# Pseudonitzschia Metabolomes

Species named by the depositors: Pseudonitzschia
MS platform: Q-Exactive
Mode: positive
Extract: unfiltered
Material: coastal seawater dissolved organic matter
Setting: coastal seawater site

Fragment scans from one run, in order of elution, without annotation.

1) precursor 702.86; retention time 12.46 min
90.977:36, 158.964:52, 226.952:100, 294.939:5, 362.927:22, 430.915:5

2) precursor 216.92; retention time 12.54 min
80.948:100, 90.977:30

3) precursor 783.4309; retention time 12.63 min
101.097:2, 173.226:2, 270.986:11, 273.180:3, 329.027:16, 357.689:2, 415.865:2, 496.980:2, 555.223:62, 579.369:3, 783.431:100

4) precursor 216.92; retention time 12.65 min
80.948:100, 90.977:29

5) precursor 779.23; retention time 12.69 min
91.057:100, 92.057:19, 93.054:8, 167.056:41, 168.056:9, 223.065:31, 224.065:17, 225.043:23, 226.044:8, 227.021:8, 268.979:7, 285.009:40, 286.009:28, 287.006:37, 288.006:7, 299.060:48, 300.061:45, 301.059:42, 302.061:9, 303.021:7, 355.071:40, 356.071:49, 357.069:45, 358.070:39, 359.028:37, 360.029:23, 361.028:36, 362.030:17, 371.102:10, 372.102:18, 373.096:9, 374.097:7, 430.089:9, 431.085:10, 432.089:9, 447.347:18

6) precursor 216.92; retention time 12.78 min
80.948:100, 90.977:30

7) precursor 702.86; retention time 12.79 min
90.977:36, 158.964:50, 226.952:100, 294.938:4, 362.927:19, 430.916:5

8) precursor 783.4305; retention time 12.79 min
85.989:2, 198.964:2, 238.226:2, 270.986:12, 273.180:7, 310.148:2, 329.029:15, 410.755:2, 456.359:2, 554.542:2, 555.222:45, 557.424:2, 748.333:2, 776.470:2, 783.431:100

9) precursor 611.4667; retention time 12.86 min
115.087:2, 193.999:1, 205.838:1, 278.079:1, 337.271:12, 357.226:1, 550.328:1, 611.464:100

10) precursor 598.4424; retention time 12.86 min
90.977:11, 158.965:8, 226.952:12, 342.203:2, 356.218:64, 370.233:2, 598.443:100

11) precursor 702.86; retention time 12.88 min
90.977:36, 158.964:55, 226.952:100, 294.938:6, 362.927:22, 430.915:5

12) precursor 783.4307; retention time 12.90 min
250.763:2, 270.986:8, 273.181:7, 311.070:2, 329.028:14, 555.222:51, 557.420:3, 579.367:3, 783.431:100
